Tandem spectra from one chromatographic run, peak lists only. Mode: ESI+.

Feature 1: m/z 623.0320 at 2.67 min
623.032[95]; 558.016[34]; 541.008[12]; 540.005[100]; 477.988[38]; 475.993[23]; 455.986[20]; 415.970[15]; 413.976[17]; 393.968[23]

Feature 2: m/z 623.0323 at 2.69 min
623.032[87]; 558.017[34]; 540.006[100]; 477.989[36]; 475.993[21]; 455.987[19]; 415.971[16]; 413.976[15]; 393.970[22]; 331.951[13]

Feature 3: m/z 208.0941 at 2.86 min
149.093[5]; 121.081[12]; 120.078[100]; 119.081[3]; 105.064[3]; 103.052[16]

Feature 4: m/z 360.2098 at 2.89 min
263.137[21]; 229.117[13]; 202.124[12]; 201.121[100]; 187.107[14]; 183.107[13]; 166.085[24]; 156.099[39]; 141.099[20]; 120.079[16]

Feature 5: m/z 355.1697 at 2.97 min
355.171[100]; 353.194[44]; 353.156[36]; 337.166[15]; 336.170[13]; 196.058[49]; 191.066[13]; 178.045[32]; 150.051[17]; 135.078[13]

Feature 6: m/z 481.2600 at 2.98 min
481.263[100]; 479.222[15]; 303.163[10]; 253.150[10]; 239.089[10]; 238.120[10]; 213.122[12]; 207.098[10]; 175.067[13]; 174.058[10]

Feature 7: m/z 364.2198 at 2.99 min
172.150[9]; 171.146[44]; 166.081[17]; 145.095[12]; 137.044[27]; 136.059[100]; 135.076[10]; 120.079[10]; 111.078[13]; 109.063[10]

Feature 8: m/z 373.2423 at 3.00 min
371.199[23]; 256.191[24]; 243.130[40]; 242.146[32]; 200.138[26]; 197.127[26]; 183.110[100]; 182.125[72]; 149.094[25]; 132.099[26]

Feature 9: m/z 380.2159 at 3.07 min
363.166[53]; 211.096[59]; 208.095[56]; 202.087[54]; 187.140[93]; 187.107[68]; 166.084[100]; 152.055[98]; 147.112[46]; 142.119[54]

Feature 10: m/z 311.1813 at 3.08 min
311.182[100]; 309.164[3]; 309.127[4]; 246.109[4]; 200.110[3]; 182.006[4]; 120.078[32]; 119.083[3]; 109.066[3]; 95.082[3]

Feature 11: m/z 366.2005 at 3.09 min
193.122[11]; 192.062[11]; 173.126[25]; 165.089[12]; 137.044[15]; 136.058[100]; 135.080[8]; 125.055[8]; 120.076[11]; 119.083[8]

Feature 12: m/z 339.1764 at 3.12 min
339.173[100]; 337.162[42]; 323.179[25]; 303.131[21]; 165.083[13]; 139.073[14]; 121.080[14]; 120.078[15]; 109.099[13]; 105.068[13]

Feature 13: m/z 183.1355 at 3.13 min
169.032[6]; 147.119[6]; 135.074[6]; 125.053[7]; 124.119[27]; 123.113[100]; 121.098[17]; 107.083[9]; 105.068[22]; 95.084[10]

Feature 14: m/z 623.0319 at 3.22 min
623.031[100]; 558.014[31]; 541.008[12]; 540.005[98]; 477.988[38]; 475.994[21]; 455.986[20]; 415.970[16]; 413.976[14]; 393.970[19]

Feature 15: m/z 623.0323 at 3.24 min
623.031[84]; 558.018[29]; 541.010[11]; 540.004[100]; 477.988[38]; 475.992[21]; 455.987[20]; 415.971[13]; 413.975[15]; 393.969[21]

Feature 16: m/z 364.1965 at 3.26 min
364.197[20]; 197.129[19]; 189.120[17]; 185.071[29]; 157.075[16]; 143.072[19]; 137.042[36]; 136.060[100]; 131.081[18]; 121.098[17]

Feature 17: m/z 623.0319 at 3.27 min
623.031[91]; 558.015[33]; 540.005[100]; 477.989[38]; 475.993[24]; 455.986[22]; 415.970[13]; 413.974[15]; 393.969[24]; 331.951[13]

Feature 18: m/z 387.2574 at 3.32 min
256.165[19]; 225.120[16]; 214.150[18]; 198.131[16]; 197.127[60]; 196.142[100]; 169.127[19]; 161.093[18]; 129.063[33]; 111.078[18]

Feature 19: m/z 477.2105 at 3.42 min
287.127[19]; 253.082[18]; 227.107[17]; 219.101[16]; 195.097[27]; 189.089[29]; 175.073[44]; 151.073[55]; 138.062[16]; 137.057[100]

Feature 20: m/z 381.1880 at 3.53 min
381.186[100]; 379.171[71]; 363.175[17]; 335.180[20]; 321.240[20]; 263.117[18]; 149.094[18]; 143.078[17]; 135.077[22]; 119.082[30]

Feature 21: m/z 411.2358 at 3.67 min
411.231[100]; 409.216[66]; 395.275[24]; 351.252[28]; 349.234[18]; 177.124[19]; 159.115[18]; 131.083[24]; 119.083[18]; 109.098[19]

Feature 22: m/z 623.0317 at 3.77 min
623.032[97]; 558.018[38]; 541.007[12]; 540.005[100]; 477.988[38]; 475.993[23]; 455.986[24]; 413.976[15]; 393.968[21]; 331.953[13]

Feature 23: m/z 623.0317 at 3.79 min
623.031[88]; 558.017[33]; 540.005[100]; 477.989[38]; 475.993[24]; 455.987[21]; 415.973[15]; 413.975[16]; 393.969[22]; 331.952[11]

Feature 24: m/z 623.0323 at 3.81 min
623.033[89]; 558.016[33]; 541.007[13]; 540.006[100]; 477.988[40]; 475.993[23]; 455.986[20]; 415.973[13]; 413.976[16]; 393.969[26]

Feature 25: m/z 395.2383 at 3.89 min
395.241[100]; 393.227[15]; 393.190[13]; 377.229[19]; 377.191[11]; 237.074[10]; 221.097[12]; 211.143[10]; 159.115[12]; 135.079[9]

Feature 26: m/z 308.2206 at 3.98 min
308.220[100]; 291.216[16]; 290.209[76]; 273.183[4]; 262.214[14]; 192.134[6]; 179.129[15]; 175.111[5]; 164.104[4]; 136.072[8]

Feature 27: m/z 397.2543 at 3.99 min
397.251[68]; 395.240[45]; 395.207[13]; 381.258[9]; 338.271[10]; 337.269[100]; 335.255[22]; 157.098[12]; 145.098[16]; 133.097[13]

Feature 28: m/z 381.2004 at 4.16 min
223.116[15]; 222.110[100]; 204.106[3]; 180.060[7]; 166.047[24]

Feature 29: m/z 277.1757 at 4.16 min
277.175[100]; 219.052[12]; 206.077[8]; 177.024[7]; 173.083[9]; 171.029[12]; 141.061[10]; 133.094[9]; 121.100[10]; 111.008[7]

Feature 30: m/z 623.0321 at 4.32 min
623.031[89]; 558.016[33]; 541.009[14]; 540.006[100]; 477.989[39]; 475.994[22]; 455.985[23]; 415.971[16]; 413.977[15]; 393.969[25]

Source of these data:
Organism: Atta texana
Mass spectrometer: maXis
Extract: dichloromethane-methanol (2:1)
Material: fungus garden
Setting: fungus garden layer A
Method: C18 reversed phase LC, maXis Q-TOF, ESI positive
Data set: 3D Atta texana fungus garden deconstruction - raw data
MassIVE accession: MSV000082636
